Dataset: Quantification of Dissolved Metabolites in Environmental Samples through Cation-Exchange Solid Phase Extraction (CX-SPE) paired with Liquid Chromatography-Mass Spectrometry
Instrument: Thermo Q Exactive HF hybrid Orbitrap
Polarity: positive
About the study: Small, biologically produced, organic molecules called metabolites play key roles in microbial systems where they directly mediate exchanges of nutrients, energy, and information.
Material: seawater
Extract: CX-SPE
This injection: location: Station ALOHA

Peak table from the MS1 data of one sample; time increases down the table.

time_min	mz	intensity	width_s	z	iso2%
1.69	241.162	6.9e4	8	-	-
1.70	244.133	1.5e5	23	-	-
1.70	149.060	1.5e5	9	-	-
1.70	185.115	1.5e5	5	-	-
1.70	242.212	1.4e5	16	-	-
1.70	215.147	1.3e5	13	-	-
1.70	296.243	1.2e5	8	-	-
1.70	237.131	1.2e5	12	-	-
1.70	249.131	1.1e5	15	-	-
1.70	258.149	1.0e5	21	-	-
1.70	115.076	8.9e4	14	-	-
1.70	221.117	8.9e4	17	-	-
1.70	222.185	8.5e4	16	-	-
1.70	310.239	8.1e4	17	-	-
1.70	323.205	7.7e4	13	-	-
1.70	281.157	7.0e4	18	-	-
1.70	256.133	6.8e4	11	-	-
1.70	288.196	6.7e4	24	-	-
1.70	295.173	5.9e4	13	-	-
1.70	137.096	5.2e4	12	-	-
1.70	405.200	4.7e4	5	-	-
1.72	211.115	1.2e5	11	-	-
1.72	254.175	1.1e5	23	-	-
1.72	83.086	1.0e5	6	-	-
1.72	280.154	9.9e4	24	-	-
1.72	310.201	9.8e4	25	-	-
1.72	240.160	9.2e4	22	-	-
1.72	209.117	9.0e4	8	-	-
1.72	193.122	8.3e4	14	-	-
1.72	211.133	8.2e4	16	-	-
1.72	235.097	7.8e4	18	-	-
1.72	296.222	7.7e4	19	-	-
1.72	247.097	7.5e4	14	-	-
1.72	298.202	6.6e4	21	-	-
1.72	235.115	6.3e4	9	-	-
1.72	238.123	5.9e4	8	-	-
1.72	211.097	5.8e4	7	-	-
1.72	220.170	5.6e4	17	-	-
1.72	295.184	4.6e4	5	-	-
1.73	101.097	1.6e5	6	-	-
1.73	290.175	1.6e5	24	-	-
1.73	246.149	1.6e5	21	-	-
1.73	223.116	1.3e5	12	-	-
1.73	177.091	1.2e5	19	-	-
1.73	564.359	1.0e5	17	-	-
1.73	252.196	9.1e4	20	-	-
1.73	201.091	8.8e4	17	-	-
1.73	290.139	8.0e4	32	-	-
1.73	314.139	7.0e4	13	-	-
1.73	246.186	5.3e4	11	-	-
1.75	235.075	1.7e5	7	-	-
1.75	282.206	1.5e5	15	-	-
1.75	213.131	1.0e5	12	-	-
1.75	207.102	9.1e4	12	-	-
1.75	267.142	8.3e4	16	-	-
1.75	179.107	6.9e4	22	-	-
1.75	227.164	6.3e4	7	-	-
1.75	229.086	6.0e4	12	-	-
1.77	195.102	6.5e4	7	-	-
1.77	246.170	6.1e4	9	-	-
1.78	189.091	1.4e5	16	-	-
1.78	302.244	1.3e5	10	-	-
1.78	248.128	1.2e5	25	-	-
1.78	130.123	1.2e5	11	-	-
1.78	109.102	1.1e5	32	-	-
1.78	183.102	1.1e5	17	-	-
1.78	244.101	8.8e4	8	-	-
1.78	521.337	8.6e4	12	-	-
1.78	207.084	8.2e4	9	-	-
1.78	242.117	7.8e4	15	-	-
1.78	151.112	7.5e4	34	-	-
1.78	175.112	7.5e4	14	-	-
1.78	89.072	7.5e4	7	-	-
1.78	197.063	6.6e4	6	-	-
1.78	123.117	6.4e4	23	-	-
1.78	105.070	6.4e4	17	-	-
1.78	324.181	6.3e4	22	-	-
1.78	145.134	6.3e4	6	-	-
1.78	133.101	6.0e4	13	-	-
1.78	119.086	6.0e4	26	-	-
1.78	213.160	5.9e4	18	-	-
1.78	268.133	5.9e4	7	-	-
1.78	270.191	5.8e4	4	-	-
1.78	253.164	5.8e4	13	-	-
1.80	252.160	1.6e5	23	-	-
1.80	208.170	1.6e5	15	-	-
1.80	202.123	1.5e5	13	-	-
1.80	232.133	1.4e5	19	-	-
1.80	289.249	1.0e5	7	-	-
1.80	237.169	8.7e4	13	-	-
1.80	193.068	8.7e4	8	-	-
1.80	179.128	7.9e4	4	-	-
1.80	260.201	6.6e4	14	-	-
1.80	267.180	6.5e4	10	-	-
1.80	166.144	6.5e4	4	-	-
1.80	267.153	5.6e4	8	-	-
1.80	254.118	5.6e4	14	-	-
1.80	155.107	5.5e4	12	-	-
1.80	193.086	5.4e4	7	-	-
1.80	265.155	4.8e4	9	-	-
1.80	321.181	4.6e4	4	-	-
1.81	236.128	1.4e5	27	-	-
1.81	177.128	1.2e5	11	-	-
1.81	216.138	1.0e5	16	-	-
1.81	197.117	5.5e4	6	-	-
1.83	165.091	9.6e4	15	-	-
1.83	169.068	7.1e4	9	-	-
1.83	332.149	5.4e4	6	-	-
1.84	208.097	1.5e5	11	-	-
1.84	210.170	1.4e5	7	-	-
1.84	218.154	1.2e5	15	-	-
1.84	218.118	1.0e5	23	-	-
1.84	117.091	1.0e5	19	-	-
1.84	230.154	6.5e4	13	-	-
1.84	121.101	6.4e4	31	-	-
1.86	122.097	1.6e5	39	-	-
1.86	196.133	1.4e5	35	-	-
1.86	204.102	1.4e5	15	-	-
1.86	242.223	1.3e5	10	-	-
1.86	175.075	1.1e5	20	-	-
1.86	230.118	1.1e5	28	-	-
1.86	240.207	1.1e5	10	-	-
1.86	231.102	9.9e4	21	-	-
1.86	223.153	9.5e4	15	-	-
1.86	193.134	8.8e4	131	-	-
1.86	300.113	8.5e4	4	-	-
1.86	150.128	5.8e4	8	-	-
1.86	167.118	5.3e4	11	-	-
1.86	253.126	5.0e4	7	-	-
1.86	207.018	4.9e4	29	-	-
1.88	136.087	1.3e5	8	-	-
1.88	260.128	1.2e5	42	-	-
1.88	228.101	8.1e4	10	-	-
1.88	152.128	7.4e4	6	-	-
1.88	202.217	6.4e4	11	-	-
1.88	136.076	6.0e4	8	-	-
1.88	326.233	5.3e4	8	-	-
1.88	405.200	5.2e4	9	-	-
1.88	274.108	4.7e4	19	-	-
1.89	216.159	1.4e5	7	-	-
1.89	371.228	1.2e5	7	-	-
1.89	268.191	1.0e5	21	-	-
1.89	265.164	9.6e4	7	-	-
1.89	159.113	9.6e4	7	-	-
1.89	244.227	9.3e4	9	-	-
1.89	231.141	7.5e4	10	-	-
1.89	134.090	6.6e4	7	-	-
1.89	200.107	6.2e4	9	-	-
1.89	161.096	5.9e4	17	-	-
1.89	360.181	5.1e4	6	-	-
1.89	141.139	5.1e4	23	-	-
1.89	239.070	5.0e4	4	-	-
1.89	230.248	4.7e4	9	-	-
1.89	122.060	4.5e4	5	-	-
1.91	329.150	7.0e4	7	-	-
1.91	181.068	6.9e4	5	-	-
1.91	288.228	5.7e4	4	-	-
1.91	111.081	5.0e4	13	-	-
1.91	293.149	4.3e4	5	-	-
1.92	216.102	1.6e5	10	-	-
1.92	271.097	1.1e5	15	-	-
1.92	484.179	8.2e4	15	-	-
1.92	229.032	7.5e4	9	-	-
1.92	212.033	7.2e4	19	-	-
1.92	187.079	7.0e4	4	-	-
1.94	239.139	1.2e5	113	-	-
1.94	219.057	1.2e5	6	-	-
1.94	187.144	1.1e5	9	-	-
1.94	191.070	4.6e4	9	-	-
1.97	141.037	1.5e5	7	-	-
1.97	213.037	4.9e4	7	-	-
1.97	60.067	4.5e4	17	-	-
1.97	169.134	4.4e4	5	-	-
1.98	91.055	1.4e5	50	-	-
1.98	328.233	1.0e5	8	-	-
1.98	490.286	5.5e4	8	-	-
1.98	449.142	4.4e4	7	-	-
2.00	270.113	6.4e4	20	-	-
2.00	211.152	5.5e4	15	-	-
2.00	231.047	5.3e4	7	-	-
2.00	134.097	5.1e4	19	-	-
2.00	316.176	5.1e4	14	-	-
2.00	144.081	5.1e4	6	-	-
2.00	179.128	4.7e4	7	-	-
2.00	236.092	4.4e4	7	-	-
2.00	280.120	3.2e4	9	-	-
2.01	143.107	7.2e4	6	-	-
2.03	218.048	1.4e5	5	-	-
2.03	304.132	1.2e5	4	-	-
2.03	235.075	1.0e5	4	-	-
2.03	435.089	7.9e4	5	-	-
2.03	185.118	7.6e4	8	-	-
2.03	125.096	5.6e4	19	-	-
2.03	133.101	5.2e4	12	-	-
2.03	85.065	5.0e4	4	-	-
2.03	173.137	4.8e4	9	-	-
2.03	324.077	4.2e4	15	-	-
2.03	353.207	3.3e4	9	-	-
2.05	467.153	1.2e5	14	-	-
2.05	248.186	1.1e5	9	-	-
2.05	203.071	5.2e4	8	-	-
2.05	179.118	4.8e4	20	-	-
2.06	456.073	1.1e5	7	-	-
2.06	296.170	8.2e4	10	-	-
2.06	159.113	7.4e4	8	-	-
2.06	343.296	6.6e4	22	-	-
2.06	194.081	6.1e4	12	-	-
2.06	177.102	5.3e4	8	-	-
2.06	133.064	5.2e4	21	-	-
2.06	381.239	5.1e4	18	-	-
2.06	65.027	5.0e4	318	-	-
2.06	228.232	4.9e4	22	-	-
2.06	221.081	4.7e4	5	-	-
2.06	492.324	4.6e4	12	-	-
2.06	292.015	4.5e4	13	-	-
2.06	474.268	4.0e4	10	-	-
2.06	355.935	3.7e4	13	-	-
2.08	105.045	1.3e5	69	-	-
2.08	446.260	1.0e5	9	-	-
2.08	331.111	9.5e4	6	-	-
2.08	475.326	9.5e4	16	-	-
2.08	224.071	9.5e4	6	-	-
2.08	302.211	7.7e4	11	-	-
2.08	157.134	5.0e4	15	-	-
2.08	348.181	3.8e4	6	-	-
2.09	153.102	7.7e4	24	-	-
2.09	431.385	6.3e4	21	-	-
2.09	394.234	5.7e4	34	-	-
2.09	145.076	5.5e4	21	-	-
2.09	256.191	5.4e4	8	-	-
2.09	216.066	5.1e4	9	-	-
2.09	298.176	4.0e4	9	-	-
2.09	106.066	3.7e4	9	-	-
2.11	288.196	1.3e5	13	-	-
2.11	411.177	9.8e4	12	-	-
2.11	108.081	9.5e4	7	-	-
2.11	233.129	5.5e4	11	-	-
2.11	420.121	5.2e4	9	-	-
2.11	93.070	4.8e4	12	-	-
2.11	164.007	4.6e4	18	-	-
2.11	425.179	4.0e4	7	-	-
2.11	310.165	3.8e4	6	-	-
2.13	98.097	8.0e4	32	-	-
2.13	274.201	5.4e4	4	-	-
2.13	332.255	5.4e4	6	-	-
2.13	152.082	4.0e4	10	-	-
2.13	158.154	3.8e4	14	-	-
2.13	374.238	3.8e4	6	-	-
2.13	405.200	3.7e4	6	-	-
2.14	96.081	1.0e5	17	-	-
2.14	72.045	9.4e4	12	-	-
2.14	143.118	8.8e4	8	-	-
2.14	134.071	7.4e4	10	-	-
2.14	123.056	5.2e4	10	-	-
2.16	340.260	1.6e5	11	-	-
2.16	133.086	1.4e5	12	-	-
2.16	353.124	1.4e5	16	-	-
2.16	177.112	1.1e5	7	-	-
2.16	274.213	9.7e4	7	-	-
2.16	134.060	7.2e4	4	-	-
2.16	84.081	3.7e4	8	-	-
2.17	442.058	1.1e5	6	-	-
2.17	271.997	1.1e5	6	-	-
2.17	165.102	8.3e4	33	-	-
2.17	163.087	6.7e4	16	-	-
2.17	143.073	6.4e4	7	-	-
2.17	122.060	6.4e4	12	-	-
2.17	196.108	6.3e4	4	-	-
2.17	183.149	5.7e4	9	-	-
2.17	81.071	3.8e4	5	-	-
2.17	172.153	3.2e4	10	-	-
2.19	334.202	7.6e4	11	-	-
2.19	431.014	5.8e4	27	-	-
2.19	186.185	5.1e4	15	-	-
2.19	214.050	4.3e4	6	-	-
2.19	330.213	4.2e4	4	-	-
2.19	370.963	3.7e4	17	-	-
2.19	111.081	3.5e4	10	-	-
2.20	331.144	6.2e4	4	-	-
2.20	202.050	5.8e4	4	-	-
2.20	653.145	3.6e4	5	-	-
2.22	239.016	9.4e4	5	-	-
2.22	161.071	6.0e4	6	-	-
2.22	136.062	3.6e4	5	-	-
2.23	129.102	1.3e5	7	-	-
2.23	137.071	8.6e4	12	-	-
2.23	155.118	7.8e4	10	-	-
2.23	167.118	5.2e4	13	-	-
2.23	216.066	4.2e4	7	-	-
2.25	178.086	1.7e5	14	-	-
2.25	146.060	1.6e5	7	-	-
2.25	172.097	1.5e5	5	-	-
2.25	300.265	1.3e5	6	-	-
2.25	222.076	1.3e5	6	-	-
2.25	228.173	1.2e5	6	-	-
2.25	184.097	1.2e5	11	-	-
2.25	242.175	1.0e5	4	-	-
2.25	190.086	9.6e4	7	-	-
2.25	95.086	9.6e4	48	-	-
2.25	284.197	9.2e4	11	-	-
2.25	316.197	8.5e4	7	-	-
2.25	155.107	8.5e4	4	-	-
2.25	193.097	7.3e4	8	-	-
2.25	97.065	7.0e4	24	-	-
2.25	263.139	6.8e4	11	-	-
2.25	296.186	6.4e4	21	-	-
2.25	219.113	6.4e4	15	-	-
2.25	260.092	6.2e4	6	-	-
2.25	332.149	5.6e4	9	-	-
2.25	299.160	4.7e4	15	-	-
2.25	150.103	4.4e4	117	-	-
2.25	236.165	3.8e4	6	-	-
2.26	218.081	1.7e5	6	-	-
2.26	278.139	1.7e5	6	-	-
2.26	236.128	1.6e5	6	-	-
2.26	320.186	1.6e5	4	-	-
2.26	238.108	1.6e5	6	-	-
2.26	224.092	1.6e5	5	-	-
2.26	192.102	1.6e5	33	-	-
2.26	216.159	1.6e5	14	-	-
2.26	198.113	1.6e5	7	-	-
2.26	234.113	1.5e5	6	-	-
2.26	142.086	1.5e5	28	-	-
2.26	206.081	1.5e5	6	-	-
2.26	176.071	1.5e5	6	-	-
2.26	181.097	1.5e5	7	-	-
2.26	195.113	1.4e5	7	-	-
2.26	254.139	1.4e5	6	-	-
2.26	169.097	1.3e5	7	-	-
2.26	238.144	1.3e5	39	-	-
2.26	207.065	1.3e5	4	-	-
2.26	248.128	1.3e5	6	-	-
2.26	228.160	1.3e5	6	-	-
2.26	164.071	1.3e5	8	-	-
2.26	237.123	1.2e5	7	-	-
2.26	264.123	1.2e5	6	-	-
2.26	132.102	1.2e5	9	-	-
2.26	183.113	1.2e5	16	-	-
2.26	226.108	1.2e5	6	-	-
2.26	242.139	1.1e5	6	-	-
2.26	150.091	1.1e5	7	-	-
2.26	276.123	1.1e5	5	-	-
2.26	155.053	1.0e5	4	-	-
2.26	267.134	1.0e5	7	-	-
2.26	236.092	1.0e5	7	-	-
2.26	230.139	1.0e5	6	-	-
2.26	250.107	9.9e4	7	-	-
2.26	170.081	9.8e4	5	-	-
2.26	270.170	9.8e4	6	-	-
2.26	225.123	9.4e4	8	-	-
2.26	167.082	8.9e4	7	-	-
2.26	265.118	8.7e4	7	-	-
2.26	209.129	8.6e4	8	-	-
2.26	256.155	8.6e4	6	-	-
2.26	136.076	8.5e4	18	-	-
2.26	318.239	8.3e4	4	-	-
2.26	216.123	8.3e4	7	-	-
2.26	106.066	8.2e4	7	-	-
2.26	291.134	8.1e4	8	-	-
2.26	265.155	8.1e4	6	-	-
2.26	292.118	8.1e4	6	-	-
2.26	179.082	8.0e4	4	-	-
2.26	244.155	8.0e4	9	-	-
2.26	223.144	7.9e4	6	-	-
2.26	282.134	7.9e4	6	-	-
2.26	251.139	7.8e4	8	-	-
2.26	204.066	7.8e4	6	-	-
2.26	120.081	7.7e4	7	-	-
2.26	279.134	7.6e4	7	-	-
2.26	235.108	7.5e4	7	-	-
2.26	296.150	7.5e4	7	-	-
2.26	253.118	7.3e4	4	-	-
2.26	141.102	7.3e4	13	-	-
2.26	293.150	7.3e4	6	-	-
2.26	308.149	7.2e4	8	-	-
2.26	294.134	7.1e4	19	-	-
2.26	262.107	7.1e4	8	-	-
2.26	469.339	7.0e4	6	-	-
2.26	211.108	6.9e4	7	-	-
2.26	189.055	6.9e4	10	-	-
2.26	207.113	6.4e4	14	-	-
2.26	192.066	6.3e4	10	-	-
2.26	295.165	6.2e4	13	-	-
2.26	232.155	6.2e4	8	-	-
2.26	149.071	6.0e4	11	-	-
2.26	155.082	5.8e4	24	-	-
2.26	284.149	5.8e4	11	-	-
2.26	221.092	5.6e4	6	-	-
2.26	334.165	5.5e4	7	-	-
2.26	140.071	5.5e4	10	-	-
2.26	234.149	5.4e4	8	-	-
2.26	258.170	5.4e4	7	-	-
2.26	280.121	5.3e4	21	-	-
2.26	258.134	5.1e4	5	-	-
2.26	248.092	5.1e4	7	-	-
2.26	105.070	5.1e4	20	-	-
2.26	128.071	4.9e4	13	-	-
2.26	283.165	4.6e4	9	-	-
2.26	244.118	4.1e4	10	-	-
2.28	223.108	1.6e5	5	-	-
